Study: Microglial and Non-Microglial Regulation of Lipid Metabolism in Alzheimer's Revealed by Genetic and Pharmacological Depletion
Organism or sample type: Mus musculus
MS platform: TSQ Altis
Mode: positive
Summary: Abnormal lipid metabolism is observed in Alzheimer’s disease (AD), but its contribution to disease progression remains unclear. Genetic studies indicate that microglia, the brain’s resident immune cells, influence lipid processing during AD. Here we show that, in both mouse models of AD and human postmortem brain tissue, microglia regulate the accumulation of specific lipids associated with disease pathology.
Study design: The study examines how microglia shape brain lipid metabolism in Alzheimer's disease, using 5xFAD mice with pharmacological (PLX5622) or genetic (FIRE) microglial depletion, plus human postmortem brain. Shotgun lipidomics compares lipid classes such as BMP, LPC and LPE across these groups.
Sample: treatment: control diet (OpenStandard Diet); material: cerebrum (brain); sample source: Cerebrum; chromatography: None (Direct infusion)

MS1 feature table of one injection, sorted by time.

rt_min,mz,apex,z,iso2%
0.10,568.3,2.5e5,-,-
0.10,628.9,2.2e5,-,-
0.12,557.8,2.5e5,-,-
0.12,603.0,1.7e5,-,-
0.13,997.9,1.4e5,-,-
0.13,986.1,1.4e5,-,-
0.15,578.8,2.5e5,-,-
0.15,522.6,1.9e5,-,-
0.15,998.8,1.6e5,-,-
0.15,916.3,1.5e5,-,-
0.15,927.2,1.3e5,-,-
0.15,921.7,1.2e5,-,-
0.17,513.7,2.3e5,-,-
0.17,576.6,2.0e5,-,-
0.17,894.8,1.9e5,-,-
0.17,537.0,1.8e5,-,-
0.17,533.6,1.5e5,-,-
0.18,700.0,1.6e5,-,-
0.18,907.1,1.4e5,-,-
0.18,521.9,1.4e5,-,-
0.18,936.0,1.2e5,-,-
0.20,691.7,2.4e5,-,-
0.20,514.9,2.0e5,-,-
0.20,660.1,2.0e5,-,-
0.20,923.0,1.6e5,1,-
0.20,535.8,1.4e5,-,-
0.20,922.1,1.1e5,-,-
0.22,585.5,2.2e5,-,-
0.22,626.0,1.8e5,-,-
0.22,997.4,1.5e5,-,-
0.23,716.7,1.8e5,-,-
0.23,616.2,1.7e5,-,-
0.23,664.9,1.6e5,-,-
0.23,619.1,1.5e5,-,-
0.23,910.8,1.3e5,-,-
0.23,983.3,1.3e5,-,-
0.23,928.1,9.6e4,-,-
0.25,716.1,1.9e5,-,-
0.25,610.9,1.6e5,-,-
0.25,905.1,1.3e5,-,-
0.27,708.8,1.8e5,-,-
0.27,593.6,1.8e5,-,-
0.27,971.0,1.3e5,-,-
0.27,993.8,1.1e5,-,-
0.28,612.3,1.5e5,-,-
0.28,933.1,1.2e5,-,-
0.28,647.0,8.7e4,-,-
0.30,553.9,1.8e5,-,-
0.30,605.0,1.5e5,-,-
0.30,607.0,9.2e4,-,-
0.32,516.0,1.5e5,-,-
0.32,659.0,1.4e5,-,-
0.32,587.9,1.0e5,-,-
0.33,597.6,2.1e5,-,-
0.33,589.0,2.0e5,-,-
0.33,578.8,1.9e5,-,-
0.33,582.7,1.4e5,-,-
0.33,517.7,1.4e5,-,-
0.33,990.9,1.3e5,-,-
0.33,987.1,1.1e5,-,-
0.35,511.5,1.4e5,-,-
0.35,569.0,1.3e5,-,-
0.35,506.1,1.0e5,-,-
0.37,909.7,1.4e5,-,-
0.37,627.8,1.4e5,-,-
0.38,878.4,2.2e5,-,-
0.38,891.8,1.7e5,-,-
0.38,564.2,1.4e5,-,-
0.38,609.5,1.1e5,-,-
0.40,522.3,1.5e5,-,-
0.40,635.3,1.3e5,-,-
0.40,949.0,1.2e5,-,-
0.40,624.1,9.6e4,-,-
0.42,613.3,1.8e5,-,-
0.42,591.8,1.5e5,-,-
0.42,888.1,1.4e5,-,-
0.42,889.7,1.2e5,-,-
0.42,717.8,1.1e5,-,-
0.42,930.3,9.9e4,-,-
0.42,662.2,9.8e4,-,-
0.42,630.0,9.6e4,-,-
0.43,867.2,1.3e5,-,-
0.43,586.8,1.2e5,-,-
0.43,619.9,1.0e5,-,-
0.45,933.5,1.5e5,-,-
0.45,533.9,1.4e5,-,-
0.45,940.3,1.2e5,-,-
0.45,610.2,1.1e5,-,-
0.47,978.7,1.4e5,-,-
0.47,638.0,1.3e5,-,-
0.47,568.6,1.1e5,-,-
0.47,523.8,9.6e4,-,-
0.48,882.9,2.0e5,-,-
0.48,869.2,1.2e5,-,-
0.50,895.9,1.8e5,-,-
0.50,663.7,1.8e5,-,-
0.52,657.8,1.7e5,-,-
0.53,685.9,2.1e5,-,-
0.53,707.9,1.2e5,-,-
0.53,920.9,9.6e4,-,-
0.55,915.1,2.4e5,-,-
0.55,998.5,1.8e5,-,-
0.55,684.3,1.7e5,-,-
0.55,569.9,1.6e5,-,-
0.55,957.1,1.6e5,-,-
0.55,619.3,1.5e5,-,-
0.55,966.7,1.4e5,-,-
0.55,698.1,1.3e5,-,-
0.55,635.0,1.1e5,-,-
0.55,960.9,1.1e5,-,-
0.55,666.1,1.0e5,-,-
0.57,727.0,1.9e5,-,-
0.57,589.3,1.8e5,-,-
0.57,561.4,1.6e5,-,-
0.57,709.2,1.5e5,-,-
0.57,633.8,1.4e5,-,-
0.57,937.3,1.3e5,-,-
0.57,569.0,1.0e5,-,-
0.58,604.4,1.8e5,-,-
0.58,939.0,1.8e5,-,-
0.58,941.1,1.7e5,-,-
0.58,648.9,1.6e5,-,-
0.58,626.1,1.3e5,-,-
0.60,576.6,2.2e5,-,-
0.60,979.7,1.9e5,-,-
0.60,933.6,1.8e5,-,-
0.60,536.3,1.8e5,-,-
0.60,590.9,1.7e5,-,-
0.60,659.2,1.7e5,-,-
0.60,928.2,1.4e5,-,-
0.60,662.0,1.4e5,-,-
0.60,943.2,1.3e5,-,-
0.60,537.6,1.2e5,-,-
0.60,520.6,1.1e5,-,-
0.62,639.9,2.4e5,-,-
0.62,921.9,2.1e5,-,-
0.62,988.4,1.8e5,-,-
0.62,594.6,1.8e5,-,-
0.62,570.9,1.7e5,-,-
0.62,510.7,1.7e5,-,-
0.62,887.8,1.6e5,-,-
0.62,916.8,1.6e5,-,-
0.62,950.2,1.5e5,-,-
0.63,558.5,2.4e5,-,-
0.63,701.2,2.0e5,-,-
0.63,941.8,1.6e5,-,-
0.63,566.4,1.4e5,-,-
0.63,908.1,1.4e5,-,-
0.63,592.5,1.4e5,-,-
0.63,912.2,1.3e5,-,-
0.63,543.5,1.3e5,-,-
0.65,972.5,2.0e5,-,-
0.65,984.0,1.9e5,-,-
0.65,635.5,1.6e5,-,-
0.65,948.0,1.5e5,-,-
0.65,893.9,1.5e5,-,-
0.65,666.9,1.4e5,-,-
0.67,598.1,2.1e5,-,-
0.67,970.8,1.8e5,-,-
0.67,906.0,1.6e5,-,-
0.68,512.6,2.1e5,-,-
0.68,970.4,1.7e5,-,-
0.68,927.3,1.6e5,-,-
0.68,586.2,1.4e5,-,-
0.68,539.7,1.1e5,-,-
0.70,731.9,2.4e5,-,-
0.70,936.2,2.0e5,-,-
0.70,891.1,2.0e5,-,-
0.70,932.4,1.9e5,-,-
0.70,562.2,1.8e5,-,-
0.70,636.3,1.2e5,-,-
0.72,891.8,2.4e5,-,-
0.72,601.0,2.3e5,-,-
0.72,958.8,2.1e5,-,-
0.72,554.0,2.0e5,-,-
0.72,508.2,1.5e5,-,-
0.72,979.2,1.5e5,-,-
0.72,587.9,1.4e5,-,-
0.72,521.7,1.0e5,-,-
0.73,687.7,2.3e5,-,-
0.73,926.9,2.1e5,-,-
0.73,621.0,2.0e5,-,-
0.73,726.4,1.9e5,-,-
0.73,971.9,1.9e5,-,-
0.73,890.0,1.9e5,-,-
0.73,715.1,1.8e5,-,-
0.73,705.8,1.7e5,-,-
0.73,988.0,1.5e5,-,-
0.73,609.1,1.2e5,-,-
0.75,869.4,2.1e5,-,-
0.75,906.7,2.0e5,-,-
0.75,973.7,1.8e5,-,-
0.75,825.1,1.7e5,-,-
0.77,597.7,2.0e5,-,-
0.77,530.4,1.9e5,-,-
0.77,699.7,1.8e5,-,-
0.77,704.9,1.6e5,-,-
0.77,625.6,1.4e5,-,-
0.77,606.4,1.3e5,-,-
0.78,969.1,2.3e5,-,-
0.78,953.3,1.7e5,-,-
0.78,873.1,1.7e5,-,-
0.78,618.3,1.7e5,-,-
0.78,522.2,1.0e5,-,-
0.80,647.9,1.8e5,-,-
0.80,585.8,1.8e5,-,-
0.80,569.6,1.5e5,-,-
0.80,956.1,1.5e5,-,-
0.80,715.9,1.3e5,-,-
0.80,540.2,1.0e5,-,-
0.82,535.4,2.4e5,-,-
0.82,635.1,1.9e5,-,-
0.82,706.2,1.7e5,-,-
0.82,582.3,1.6e5,-,-
0.82,993.1,1.6e5,-,-
0.82,542.8,1.4e5,-,-
0.83,645.7,2.5e5,-,-
0.83,933.9,2.4e5,-,-
0.83,613.6,2.2e5,-,-
0.83,891.5,2.2e5,-,-
0.83,904.6,2.1e5,-,-
0.83,976.2,2.0e5,-,-
0.83,638.8,2.0e5,-,-
0.83,545.6,1.7e5,-,-
0.83,863.9,1.7e5,-,-
0.83,606.9,1.6e5,-,-
0.83,514.1,1.5e5,-,-
0.83,926.0,1.5e5,-,-
0.83,989.9,1.4e5,-,-
0.83,538.9,1.4e5,-,-
0.85,911.3,2.5e5,-,-
0.85,516.0,2.0e5,-,-
0.85,938.3,1.9e5,-,-
0.85,926.5,1.9e5,-,-
0.85,930.1,1.9e5,-,-
0.85,978.0,1.8e5,-,-
0.85,949.0,1.6e5,-,-
0.85,913.3,1.4e5,-,-
0.85,540.6,1.3e5,-,-
0.87,600.1,2.3e5,-,-
0.87,993.6,2.1e5,1,-
0.87,586.8,2.0e5,-,-
0.87,555.2,2.0e5,-,-
0.87,986.3,2.0e5,-,-
0.87,885.2,1.9e5,-,-
0.87,957.5,1.8e5,-,-
0.87,624.7,1.7e5,-,-
0.87,958.2,1.6e5,-,-
0.89,632.8,2.2e5,-,-
0.89,575.1,2.2e5,-,-
0.89,557.9,2.1e5,-,-
0.89,657.1,1.9e5,-,-
0.89,965.2,1.6e5,-,-
0.89,556.1,1.5e5,-,-
0.90,511.7,2.4e5,-,-
0.90,948.6,2.1e5,-,-
0.90,991.9,2.0e5,-,-
0.90,635.5,1.9e5,-,-
0.90,933.1,1.8e5,-,-
0.90,525.5,1.8e5,-,-
0.90,963.3,1.7e5,-,-
0.90,932.0,1.7e5,-,-
0.90,583.8,1.7e5,-,-
0.90,609.4,1.6e5,-,-
0.90,534.3,1.6e5,-,-
0.90,567.7,1.5e5,-,-
0.90,570.1,1.4e5,-,-
0.90,513.2,1.4e5,-,-
0.90,873.1,1.2e5,-,-
0.92,526.1,2.2e5,-,-
0.92,596.4,2.2e5,-,-
0.92,528.2,2.1e5,-,-
0.92,571.0,2.1e5,-,-
0.92,603.6,2.1e5,-,-
0.92,577.0,2.0e5,-,-
0.92,922.1,2.0e5,-,-
0.92,917.8,1.9e5,-,-
0.92,571.7,1.8e5,-,-
0.92,532.6,1.7e5,-,-
0.92,875.9,1.7e5,-,-
0.92,581.7,1.6e5,-,-
0.92,541.1,1.5e5,-,-
0.92,522.9,1.4e5,-,-
0.92,576.1,1.4e5,-,-
0.92,563.6,1.3e5,-,-
0.94,527.2,2.3e5,-,-
0.94,509.3,2.1e5,-,-
0.94,593.0,2.0e5,-,-
0.94,594.0,2.0e5,-,-
0.94,705.8,1.9e5,-,-
0.94,639.1,1.9e5,-,-
0.94,588.4,1.8e5,-,-
0.94,541.7,1.8e5,-,-
0.94,574.3,1.7e5,-,-
0.94,522.0,1.6e5,-,-
0.94,591.2,1.4e5,-,-
0.94,539.8,1.3e5,-,-
0.94,512.1,1.3e5,-,-
0.95,660.5,2.1e5,-,-
0.95,709.1,2.1e5,-,-
0.95,549.4,2.0e5,-,-
0.95,557.6,2.0e5,-,-
0.95,931.2,1.8e5,-,-
0.95,559.3,1.7e5,-,-
0.95,584.7,1.5e5,-,-
0.97,551.4,2.0e5,-,-
0.97,998.3,1.7e5,-,-
0.97,565.9,1.6e5,-,-
0.97,568.4,1.5e5,-,-
0.97,539.2,1.2e5,-,-
0.99,641.9,2.2e5,-,-
0.99,923.0,1.7e5,-,-
0.99,598.4,1.5e5,-,-
1.00,643.8,1.6e5,-,-
5.02,933.5,2.5e5,-,-
5.02,685.0,2.5e5,-,-
5.02,672.8,2.5e5,-,-
5.02,662.4,2.4e5,-,-
5.02,650.2,2.4e5,-,-
5.02,604.1,2.3e5,-,-
5.02,977.6,2.3e5,-,-
5.02,984.8,2.3e5,-,-
5.02,926.3,1.9e5,-,-
5.02,983.2,1.9e5,-,-
5.04,989.9,2.5e5,-,-
5.04,991.5,2.3e5,-,-
5.04,728.2,2.3e5,-,-
5.04,965.8,2.2e5,-,-
5.04,607.4,2.2e5,-,-
5.04,728.9,2.0e5,-,-
5.04,640.8,2.0e5,-,-
5.05,950.9,2.5e5,-,-
5.05,715.1,2.3e5,1,-
5.05,919.6,2.3e5,-,-
5.05,719.5,2.3e5,-,-
5.05,685.9,2.1e5,-,-
5.05,666.3,2.0e5,-,-
5.05,665.1,1.9e5,-,-
5.05,606.2,1.8e5,-,-
5.06,936.1,2.5e5,-,-
5.06,949.2,2.3e5,-,-
5.06,620.5,2.1e5,-,-
5.06,987.8,2.0e5,-,-
5.08,937.2,2.5e5,-,-
5.08,637.5,2.5e5,-,-
5.08,934.6,2.4e5,-,-
5.08,908.1,1.7e5,-,-
5.09,867.4,2.5e5,-,-
5.09,910.3,2.2e5,-,-
5.09,649.4,2.1e5,-,-
5.09,616.1,2.1e5,-,-
5.09,638.7,1.9e5,-,-
5.09,643.2,1.9e5,-,-
5.10,941.6,2.5e5,-,-
5.10,715.6,2.5e5,-,-
5.10,893.8,2.4e5,-,-
5.10,657.1,2.1e5,-,-
5.10,912.1,2.1e5,-,-
5.10,652.0,2.0e5,-,-
5.10,618.6,1.9e5,-,-
5.12,613.1,2.5e5,-,-
5.12,843.3,2.4e5,-,-
5.12,961.3,2.1e5,-,-
5.12,606.9,1.9e5,-,-
5.13,993.0,2.2e5,-,-
5.13,862.9,2.1e5,-,-
5.14,920.0,2.5e5,-,-
5.14,962.2,2.4e5,-,-
5.14,978.1,2.4e5,-,-
5.14,676.2,2.4e5,-,-
5.14,650.0,2.3e5,-,-
5.14,976.0,2.1e5,-,-
5.14,622.7,2.1e5,-,-
5.14,636.0,2.1e5,-,-
5.14,606.3,2.0e5,-,-
5.14,612.2,1.7e5,-,-
5.16,627.7,2.5e5,-,-
5.16,665.5,2.2e5,-,-
5.17,875.1,2.5e5,-,-
5.17,967.5,2.4e5,-,-
5.17,986.1,2.2e5,-,-
5.17,916.9,2.2e5,-,-
5.18,975.1,2.5e5,-,-
5.18,650.8,2.4e5,-,-
5.18,892.2,2.3e5,-,-
5.18,889.2,2.3e5,-,-
5.18,617.7,2.3e5,-,-
5.20,999.5,2.4e5,-,-
5.20,611.7,2.3e5,-,-
5.20,981.1,2.2e5,-,-
5.20,678.5,2.2e5,-,-
5.20,612.6,2.1e5,-,-
5.20,628.4,2.0e5,-,-
5.20,965.1,1.9e5,-,-
5.21,987.5,2.4e5,-,-
5.21,601.8,2.4e5,-,-
5.21,996.7,2.4e5,-,-
5.21,618.1,2.0e5,-,-
5.21,632.2,1.5e5,-,-
5.22,994.4,2.5e5,-,-
